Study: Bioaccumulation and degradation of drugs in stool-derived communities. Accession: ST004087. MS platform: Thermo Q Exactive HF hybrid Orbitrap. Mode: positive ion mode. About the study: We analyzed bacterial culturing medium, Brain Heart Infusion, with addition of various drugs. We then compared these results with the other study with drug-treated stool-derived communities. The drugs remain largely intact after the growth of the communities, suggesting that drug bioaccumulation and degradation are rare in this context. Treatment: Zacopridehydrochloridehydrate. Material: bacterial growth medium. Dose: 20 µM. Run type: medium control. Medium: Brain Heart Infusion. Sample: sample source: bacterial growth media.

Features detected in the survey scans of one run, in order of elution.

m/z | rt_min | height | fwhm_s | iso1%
379.1066 | 1.63 | 3.8e5 | 4 | -
570.3133 | 1.63 | 1.1e6 | 5 | 31
277.0132 | 1.63 | 1.0e6 | 6 | -
311.6667 | 1.63 | 1.0e6 | 6 | -
308.6075 | 1.63 | 9.9e5 | 6 | -
507.2430 | 1.63 | 9.5e5 | 3 | -
235.9865 | 1.63 | 7.3e5 | 4 | -
376.1863 | 1.63 | 6.9e5 | 6 | -
136.5076 | 1.63 | 5.7e5 | 4 | -
117.0660 | 1.63 | 4.7e5 | 3 | -
140.0705 | 1.63 | 4.5e5 | 2 | -
189.1134 | 1.63 | 4.4e5 | 7 | -
188.1645 | 1.63 | 4.0e5 | 6 | -
124.0758 | 1.63 | 3.7e5 | 2 | -
244.1307 | 1.63 | 3.6e5 | 4 | -
313.6802 | 1.63 | 3.6e5 | 4 | -
310.1650 | 1.64 | 1.7e6 | 5 | -
310.0922 | 1.64 | 1.2e6 | 4 | -
227.1501 | 1.64 | 8.7e5 | 6 | -
287.0688 | 1.64 | 5.9e5 | 3 | -
310.1761 | 1.64 | 5.2e5 | 5 | -
60.7829 | 1.64 | 4.8e5 | 6 | -
312.1622 | 1.64 | 4.3e5 | 2 | -
60.7837 | 1.64 | 4.2e5 | 6 | -
354.1344 | 1.65 | 1.5e6 | 3 | -
155.1179 | 1.65 | 9.4e5 | 5 | -
284.1602 | 1.65 | 9.1e5 | 5 | -
119.0354 | 1.65 | 7.5e5 | 6 | -
312.0317 | 1.65 | 7.4e5 | 5 | -
227.1390 | 1.65 | 5.0e5 | 9 | -
149.0234 | 1.65 | 4.6e5 | 61 | -
99.0556 | 1.65 | 4.3e5 | 4 | -
148.0605 | 1.65 | 4.0e5 | 4 | -
222.1125 | 1.65 | 2.5e6 | 9 | -
428.2135 | 1.65 | 1.1e6 | 4 | -
97.0763 | 1.66 | 2.3e6 | 7 | -
169.0607 | 1.66 | 1.7e6 | 4 | -
229.1181 | 1.66 | 1.4e6 | 9 | -
165.1023 | 1.66 | 1.4e6 | 7 | -
312.0237 | 1.66 | 7.4e5 | 5 | -
241.0616 | 1.66 | 6.3e5 | 3 | -
258.1350 | 1.66 | 5.6e5 | 2 | -
139.9633 | 1.66 | 4.2e5 | 11 | -
379.1722 | 1.67 | 2.5e6 | 2 | -
107.0706 | 1.67 | 1.1e6 | 35 | -
113.1075 | 1.67 | 1.1e6 | 8 | -
275.1615 | 1.67 | 6.4e5 | 9 | -
253.1547 | 1.67 | 5.8e5 | 6 | -
541.1221 | 1.67 | 5.5e5 | 3 | -
285.1440 | 1.67 | 4.1e5 | 2 | -
186.0872 | 1.67 | 3.2e6 | 4 | -
159.0277 | 1.67 | 2.1e6 | 4 | -
528.2038 | 1.67 | 1.8e6 | 4 | -
155.0815 | 1.67 | 1.5e6 | 7 | -
295.1090 | 1.67 | 5.7e5 | 5 | -
184.0167 | 1.68 | 3.7e6 | 6 | -
78.0312 | 1.68 | 3.6e6 | 6 | -
78.0326 | 1.68 | 2.6e6 | 6 | -
278.1134 | 1.68 | 2.5e6 | 5 | -
273.0843 | 1.68 | 2.5e6 | 3 | -
77.7827 | 1.68 | 2.0e6 | 6 | -
113.0348 | 1.68 | 2.0e6 | 4 | -
99.0919 | 1.68 | 1.8e6 | 3 | -
77.7842 | 1.68 | 1.3e6 | 6 | -
345.0020 | 1.68 | 1.3e6 | 3 | -
186.0138 | 1.68 | 1.2e6 | 5 | -
245.0770 | 1.68 | 1.0e6 | 4 | -
623.2508 | 1.68 | 9.4e5 | 3 | -
179.1178 | 1.68 | 8.9e5 | 11 | -
530.2008 | 1.68 | 8.4e5 | 4 | -
295.0661 | 1.68 | 8.2e5 | 3 | -
340.0221 | 1.68 | 6.8e5 | 2 | -
216.1018 | 1.68 | 6.6e5 | 3 | -
128.0819 | 1.68 | 6.5e5 | 4 | -
281.0329 | 1.68 | 6.2e5 | 4 | -
415.1972 | 1.68 | 5.9e5 | 4 | -
267.1703 | 1.68 | 5.2e5 | 8 | -
78.2821 | 1.68 | 5.2e5 | 6 | -
311.6770 | 1.68 | 4.8e5 | 3 | -
410.0558 | 1.68 | 4.4e5 | 2 | -
147.1129 | 1.68 | 3.9e5 | 5 | -
236.9706 | 1.69 | 1.1e6 | 4 | -
192.1594 | 1.69 | 1.0e6 | 4 | -
130.1591 | 1.69 | 5.8e5 | 11 | -
92.0372 | 1.69 | 4.9e5 | 6 | -
102.1029 | 1.69 | 2.4e6 | 4 | -
138.0429 | 1.69 | 2.0e6 | 4 | -
120.0557 | 1.69 | 2.0e6 | 4 | -
312.1073 | 1.69 | 1.8e6 | 7 | -
277.9968 | 1.69 | 7.6e5 | 4 | -
115.1231 | 1.69 | 4.5e5 | 7 | -
118.1228 | 1.70 | 1.8e6 | 5 | -
302.1136 | 1.70 | 7.0e5 | 4 | -
156.1383 | 1.70 | 6.6e5 | 3 | -
182.1036 | 1.70 | 4.4e5 | 4 | -
78.2833 | 1.70 | 4.3e5 | 6 | -
458.0614 | 1.71 | 1.4e6 | 2 | -
211.1440 | 1.71 | 1.0e6 | 13 | -
170.0924 | 1.71 | 4.7e5 | 3 | -
87.0920 | 1.71 | 4.7e5 | 4 | -
161.1074 | 1.71 | 4.3e5 | 4 | -
110.0203 | 1.71 | 3.6e6 | 19 | -
146.0713 | 1.71 | 2.4e6 | 5 | -
284.1393 | 1.71 | 1.6e6 | 6 | -
136.0757 | 1.71 | 1.1e6 | 4 | -
144.0808 | 1.71 | 9.9e5 | 5 | -
269.3382 | 1.71 | 6.4e5 | 4 | -
215.1023 | 1.71 | 5.1e5 | 9 | -
74.0969 | 1.72 | 4.6e6 | 10 | -
270.1094 | 1.72 | 4.1e6 | 5 | -
67.0264 | 1.72 | 3.4e6 | 5 | -
363.0499 | 1.72 | 2.2e6 | 6 | -
254.1233 | 1.72 | 1.0e6 | 5 | -
163.0866 | 1.72 | 5.6e5 | 7 | -
222.0849 | 1.72 | 4.6e5 | 3 | -
114.0428 | 1.73 | 3.7e6 | 2 | -
103.1314 | 1.73 | 1.0e6 | 11 | -
60.0813 | 1.73 | 1.0e6 | 5 | -
124.0758 | 1.73 | 6.6e5 | 4 | -
128.1071 | 1.73 | 2.7e6 | 4 | -
160.1080 | 1.73 | 2.0e6 | 3 | -
313.1618 | 1.73 | 9.4e5 | 3 | -
350.1557 | 1.73 | 5.9e5 | 4 | -
213.1344 | 1.73 | 5.1e5 | 4 | -
319.1614 | 1.73 | 4.4e5 | 2 | -
83.0608 | 1.74 | 4.6e6 | 5 | -
223.1440 | 1.74 | 4.5e6 | 3 | 16
435.0823 | 1.74 | 2.0e6 | 3 | -
522.1030 | 1.74 | 2.0e6 | 4 | 22
100.1124 | 1.74 | 1.7e6 | 5 | -
467.1997 | 1.74 | 1.0e6 | 3 | -
201.0871 | 1.74 | 1.0e6 | 4 | -
245.1284 | 1.74 | 7.8e5 | 3 | -
173.1227 | 1.74 | 5.4e5 | 3 | -
309.2285 | 1.74 | 4.8e5 | 3 | -
213.0869 | 1.75 | 1.2e6 | 3 | -
589.1197 | 1.75 | 1.1e6 | 5 | -
201.1063 | 1.75 | 6.9e5 | 5 | -
193.0641 | 1.75 | 6.4e5 | 5 | -
150.0584 | 1.75 | 6.3e5 | 6 | -
67.2761 | 1.75 | 6.1e5 | 4 | -
266.8780 | 1.75 | 5.3e5 | 4 | -
67.2771 | 1.75 | 4.9e5 | 4 | -
274.2742 | 1.75 | 4.5e5 | 12 | -
259.1445 | 1.75 | 4.2e5 | 6 | -
230.1441 | 1.75 | 3.1e6 | 3 | -
368.0287 | 1.75 | 2.7e6 | 5 | -
116.1435 | 1.75 | 2.4e6 | 20 | -
113.7259 | 1.75 | 2.0e6 | 3 | -
89.0423 | 1.75 | 1.9e6 | 2 | -
229.0973 | 1.75 | 1.3e6 | 5 | -
268.1809 | 1.75 | 1.0e6 | 2 | -
186.1238 | 1.75 | 1.0e6 | 2 | -
195.1605 | 1.75 | 1.0e6 | 4 | -
296.0327 | 1.75 | 9.1e5 | 7 | -
113.7239 | 1.75 | 5.4e5 | 3 | -
175.1190 | 1.75 | 5.1e5 | 8 | -
100.0873 | 1.75 | 5.0e5 | 3 | -
283.2015 | 1.75 | 3.5e5 | 3 | -
98.5123 | 1.76 | 2.6e6 | 9 | -
136.0482 | 1.76 | 1.3e6 | 3 | -
255.0175 | 1.76 | 1.1e6 | 4 | -
451.1856 | 1.76 | 1.1e6 | 2 | -
440.1086 | 1.76 | 9.4e5 | 2 | -
327.0498 | 1.76 | 8.1e5 | 3 | -
338.1264 | 1.77 | 2.0e6 | 4 | -
104.0708 | 1.77 | 1.2e6 | 3 | -
261.1446 | 1.77 | 9.2e5 | 3 | -
268.1307 | 1.77 | 7.6e5 | 4 | -
89.5072 | 1.77 | 5.9e5 | 4 | -
141.0006 | 1.77 | 1.1e6 | 23 | -
127.0868 | 1.77 | 8.9e5 | 3 | -
202.1227 | 1.77 | 6.7e5 | 93 | -
89.0601 | 1.77 | 6.0e5 | 64 | -
114.0759 | 1.78 | 2.0e6 | 3 | -
180.1019 | 1.78 | 6.7e5 | 2 | -
89.0424 | 1.78 | 2.7e6 | 3 | -
106.0689 | 1.78 | 2.5e6 | 4 | -
158.0271 | 1.78 | 1.4e6 | 10 | -
118.0653 | 1.79 | 2.6e6 | 70 | -
292.1292 | 1.79 | 1.2e6 | 2 | -
102.0916 | 1.80 | 3.0e6 | 4 | -
312.1917 | 1.80 | 2.1e6 | 4 | -
360.1589 | 1.80 | 4.8e5 | 2 | -
60.0814 | 1.80 | 1.6e6 | 2 | -
112.0871 | 1.80 | 7.7e5 | 4 | -
170.1289 | 1.80 | 6.7e5 | 3 | -
207.2068 | 1.81 | 3.3e6 | 2 | -
104.4054 | 1.81 | 2.3e6 | 4 | -
103.8103 | 1.81 | 2.3e6 | 5 | 31
328.9156 | 1.81 | 6.6e5 | 6 | -
188.1282 | 1.82 | 3.9e6 | 6 | -
81.0340 | 1.82 | 2.3e6 | 4 | -
103.8086 | 1.82 | 7.6e5 | 6 | -
247.1192 | 1.82 | 7.6e5 | 4 | -
200.9960 | 1.82 | 6.1e5 | 7 | -
287.8890 | 1.82 | 5.4e5 | 4 | -
167.1180 | 1.82 | 4.2e6 | 6 | 12
60.0814 | 1.82 | 1.8e6 | 2 | -
224.0118 | 1.82 | 5.0e5 | 5 | -
259.0790 | 1.82 | 4.3e5 | 2 | -
142.1227 | 1.83 | 1.2e6 | 11 | -
168.0962 | 1.83 | 7.6e5 | 5 | -
289.0118 | 1.83 | 6.5e5 | 3 | -
251.1755 | 1.84 | 1.3e6 | 4 | -
147.1129 | 1.84 | 8.8e5 | 5 | -
187.0867 | 1.84 | 6.4e5 | 2 | -
72.0813 | 1.85 | 4.3e6 | 4 | -
156.1020 | 1.85 | 1.1e6 | 3 | -
175.1192 | 1.85 | 7.5e5 | 7 | -
181.9882 | 1.85 | 6.8e5 | 12 | -
123.0918 | 1.85 | 5.5e5 | 6 | -
85.0765 | 1.85 | 3.7e6 | 3 | -
186.0762 | 1.85 | 2.7e6 | 4 | -
214.1187 | 1.85 | 2.5e6 | 3 | -
747.3715 | 1.85 | 2.0e6 | 5 | 48
276.1709 | 1.85 | 1.5e6 | 3 | -
208.1810 | 1.85 | 1.1e6 | 3 | -
390.1760 | 1.85 | 9.7e5 | 4 | -
285.1598 | 1.85 | 9.2e5 | 3 | -
487.2764 | 1.85 | 7.2e5 | 4 | -
239.1390 | 1.85 | 6.7e5 | 2 | -
311.1062 | 1.85 | 5.8e5 | 2 | -
289.1547 | 1.85 | 5.5e5 | 2 | -
247.1080 | 1.85 | 5.1e5 | 3 | -
313.1322 | 1.85 | 5.0e5 | 2 | -
270.0948 | 1.85 | 4.5e5 | 4 | -
331.1501 | 1.85 | 4.3e5 | 4 | -
247.1290 | 1.85 | 4.0e5 | 2 | -
180.1020 | 1.86 | 1.6e6 | 3 | -
124.0759 | 1.86 | 5.9e5 | 2 | -
510.2927 | 1.86 | 4.6e5 | 3 | -
609.3611 | 1.86 | 4.4e5 | 2 | -
97.0764 | 1.86 | 3.6e5 | 9 | -
156.0769 | 1.87 | 4.3e6 | 3 | 7
230.1025 | 1.87 | 4.2e6 | 4 | -
158.0926 | 1.87 | 1.8e6 | 3 | -
469.2661 | 1.87 | 5.7e5 | 3 | -
313.2123 | 1.87 | 5.1e5 | 3 | -
170.0926 | 1.87 | 4.8e5 | 2 | -
248.1129 | 1.87 | 4.1e5 | 5 | -
115.1232 | 1.87 | 3.3e5 | 5 | -
124.0395 | 1.87 | 3.3e5 | 11 | -
197.1286 | 1.87 | 4.0e6 | 3 | 10
272.1283 | 1.87 | 7.0e5 | 2 | -
272.1607 | 1.87 | 4.8e5 | 3 | -
267.1707 | 1.87 | 4.8e5 | 3 | -
212.1031 | 1.87 | 4.1e5 | 8 | -
128.0821 | 1.87 | 3.9e5 | 2 | -
244.2023 | 1.87 | 3.6e5 | 3 | -
151.0755 | 1.88 | 2.2e6 | 3 | 10
168.1021 | 1.88 | 1.7e6 | 3 | -
86.0605 | 1.88 | 9.9e5 | 8 | -
182.0813 | 1.88 | 9.7e5 | 5 | -
198.1127 | 1.88 | 4.9e5 | 3 | -
624.2465 | 1.88 | 4.5e5 | 6 | -
307.1443 | 1.88 | 3.8e5 | 3 | -
171.1129 | 1.88 | 3.7e5 | 4 | -
90.0554 | 1.89 | 4.2e6 | 10 | -
261.1235 | 1.89 | 9.1e5 | 3 | -
126.0551 | 1.89 | 7.8e5 | 23 | -
220.1082 | 1.89 | 7.4e5 | 2 | -
413.2398 | 1.89 | 4.6e5 | 5 | -
243.1452 | 1.89 | 4.5e5 | 6 | -
354.1660 | 1.89 | 4.1e5 | 5 | -
651.3717 | 1.89 | 4.0e5 | 2 | -
91.0547 | 1.89 | 3.6e5 | 7 | -
129.0660 | 1.89 | 3.5e5 | 7 | -
181.0973 | 1.89 | 3.4e5 | 5 | -
176.0919 | 1.89 | 1.2e6 | 6 | -
231.1340 | 1.89 | 1.0e6 | 8 | -
378.2394 | 1.89 | 9.0e5 | 5 | -
264.1133 | 1.89 | 7.8e5 | 2 | -
310.2126 | 1.89 | 7.7e5 | 3 | -
457.3388 | 1.89 | 6.6e5 | 4 | -
328.1870 | 1.89 | 4.3e5 | 5 | -
155.0816 | 1.90 | 1.1e6 | 3 | -
305.1497 | 1.90 | 8.6e5 | 3 | -
398.2401 | 1.90 | 8.3e5 | 6 | -
293.1134 | 1.90 | 7.9e5 | 2 | -
271.1440 | 1.90 | 7.6e5 | 4 | -
489.3076 | 1.90 | 7.1e5 | 5 | 33
194.1176 | 1.90 | 4.6e5 | 6 | -
325.1873 | 1.90 | 3.8e5 | 2 | -
343.1290 | 1.90 | 3.7e5 | 3 | -
372.2248 | 1.90 | 3.6e5 | 3 | -
369.2136 | 1.90 | 3.4e5 | 6 | -
136.0758 | 1.90 | 3.4e5 | 5 | -
505.2296 | 1.91 | 2.2e6 | 3 | 23
275.1027 | 1.91 | 1.1e6 | 3 | -
542.2826 | 1.91 | 9.6e5 | 3 | 27
127.0868 | 1.91 | 7.6e5 | 3 | -
520.2404 | 1.91 | 6.8e5 | 3 | -
382.1835 | 1.91 | 5.1e5 | 3 | -
590.2837 | 1.91 | 5.1e5 | 3 | -
370.0695 | 1.91 | 5.0e5 | 5 | -
372.2129 | 1.91 | 4.7e5 | 4 | -
265.1181 | 1.91 | 3.6e5 | 6 | -
180.1132 | 1.91 | 3.6e5 | 4 | -
503.2530 | 1.91 | 3.5e5 | 3 | -
150.0775 | 1.91 | 3.3e5 | 2 | -
273.1599 | 1.91 | 4.4e6 | 3 | 18
324.2030 | 1.91 | 1.7e6 | 3 | 13
455.3229 | 1.91 | 8.3e5 | 6 | 29
568.2982 | 1.91 | 7.6e5 | 4 | 31
110.0603 | 1.91 | 7.4e5 | 3 | -
140.1070 | 1.91 | 7.0e5 | 3 | -
586.3816 | 1.91 | 6.7e5 | 3 | 36
416.3232 | 1.91 | 6.6e5 | 4 | 27
347.1967 | 1.91 | 6.0e5 | 3 | -
144.1020 | 1.91 | 5.8e5 | 11 | -
224.1282 | 1.91 | 5.5e5 | 5 | -
331.1979 | 1.91 | 4.4e5 | 5 | -
239.1501 | 1.91 | 4.1e5 | 4 | -
269.1861 | 1.92 | 3.7e6 | 6 | 15
232.1544 | 1.92 | 2.4e6 | 3 | 15
120.0810 | 1.92 | 2.1e6 | 5 | -
134.0714 | 1.92 | 2.1e6 | 3 | -
169.2571 | 1.92 | 1.6e6 | 2 | -
237.1598 | 1.92 | 1.3e6 | 5 | 22
66.1159 | 1.92 | 9.2e5 | 2 | -
501.2712 | 1.92 | 9.0e5 | 2 | -
68.1300 | 1.92 | 8.4e5 | 3 | -
266.1864 | 1.92 | 7.5e5 | 4 | -
113.0711 | 1.92 | 7.4e5 | 3 | -
60.0580 | 1.92 | 7.0e5 | 9 | -
399.2240 | 1.92 | 6.7e5 | 7 | -
196.1446 | 1.92 | 6.5e5 | 3 | -
219.1129 | 1.92 | 5.5e5 | 7 | -
84.1263 | 1.92 | 4.8e5 | 2 | -
324.1291 | 1.92 | 4.8e5 | 4 | -
581.3659 | 1.92 | 4.0e5 | 3 | -
431.2656 | 1.92 | 3.6e5 | 5 | -
256.1338 | 1.92 | 3.5e5 | 2 | -
590.3298 | 1.92 | 3.5e5 | 2 | -
337.2235 | 1.92 | 3.4e5 | 4 | -
365.1821 | 1.93 | 3.7e6 | 3 | 19
507.2819 | 1.93 | 2.1e6 | 3 | 30
206.0846 | 1.93 | 2.0e6 | 3 | 11
153.0407 | 1.93 | 1.8e6 | 3 | -
128.1072 | 1.93 | 1.7e6 | 4 | -
287.1713 | 1.93 | 1.5e6 | 3 | -
479.2617 | 1.93 | 1.4e6 | 3 | 26
479.2117 | 1.93 | 1.1e6 | 4 | 19
270.1449 | 1.93 | 1.0e6 | 5 | -
203.0485 | 1.93 | 9.3e5 | 4 | -
329.0432 | 1.93 | 7.7e5 | 5 | -
511.1490 | 1.93 | 5.6e5 | 3 | -
188.1394 | 1.93 | 4.3e5 | 3 | -
251.1008 | 1.93 | 4.2e5 | 4 | -
346.1975 | 1.93 | 3.5e5 | 6 | -
84.0450 | 1.93 | 3.5e5 | 13 | -
300.1710 | 1.93 | 3.3e5 | 4 | -
360.2130 | 1.93 | 3.3e5 | 6 | -
252.1473 | 1.94 | 6.8e5 | 3 | -
211.1077 | 1.94 | 6.0e5 | 5 | -
322.1874 | 1.94 | 5.3e5 | 3 | -
275.1391 | 1.94 | 5.2e5 | 7 | -
230.1155 | 1.94 | 5.0e5 | 4 | -
275.1602 | 1.94 | 4.8e5 | 8 | -
406.1972 | 1.94 | 4.6e5 | 3 | -
251.1351 | 1.94 | 4.3e5 | 2 | -
330.1814 | 1.94 | 3.7e5 | 4 | -
152.0819 | 1.94 | 3.4e5 | 2 | -
302.1711 | 1.94 | 3.3e5 | 3 | -
449.2011 | 1.94 | 3.3e5 | 4 | -
138.0914 | 1.94 | 4.4e6 | 3 | 11
473.2764 | 1.94 | 4.3e6 | 3 | 27
222.1714 | 1.94 | 3.9e6 | 3 | 15
190.1074 | 1.94 | 2.4e6 | 5 | 10
427.2188 | 1.94 | 1.9e6 | 3 | 22
205.0642 | 1.94 | 1.8e6 | 3 | -
324.0643 | 1.94 | 1.4e6 | 5 | -
366.2020 | 1.94 | 8.8e5 | 3 | -
573.3037 | 1.94 | 6.5e5 | 3 | -
146.1289 | 1.94 | 6.1e5 | 3 | -
228.1344 | 1.94 | 5.9e5 | 2 | -
274.1761 | 1.94 | 5.6e5 | 5 | -
141.0659 | 1.94 | 5.3e5 | 5 | -
641.3294 | 1.94 | 5.0e5 | 2 | -
103.0545 | 1.94 | 4.6e5 | 4 | -
339.1664 | 1.94 | 4.5e5 | 4 | -
206.1026 | 1.94 | 4.1e5 | 8 | -
588.3760 | 1.94 | 4.1e5 | 3 | -
216.1232 | 1.94 | 3.5e5 | 3 | -
203.1027 | 1.95 | 3.1e6 | 4 | 10
303.1704 | 1.95 | 2.7e6 | 5 | 21
544.2405 | 1.95 | 2.4e6 | 3 | 31
262.0976 | 1.95 | 2.1e6 | 2 | 15
264.1343 | 1.95 | 1.7e6 | 5 | -
242.1863 | 1.95 | 1.6e6 | 2 | -
475.2928 | 1.95 | 1.5e6 | 3 | 29
221.1033 | 1.95 | 1.4e6 | 3 | -
392.2547 | 1.95 | 1.4e6 | 3 | 29
151.0866 | 1.95 | 1.3e6 | 2 | -
239.1391 | 1.95 | 1.2e6 | 3 | -
604.3345 | 1.95 | 1.1e6 | 2 | 34
295.1290 | 1.95 | 1.0e6 | 3 | -
223.1442 | 1.95 | 7.8e5 | 5 | -
194.1289 | 1.95 | 7.2e5 | 3 | -
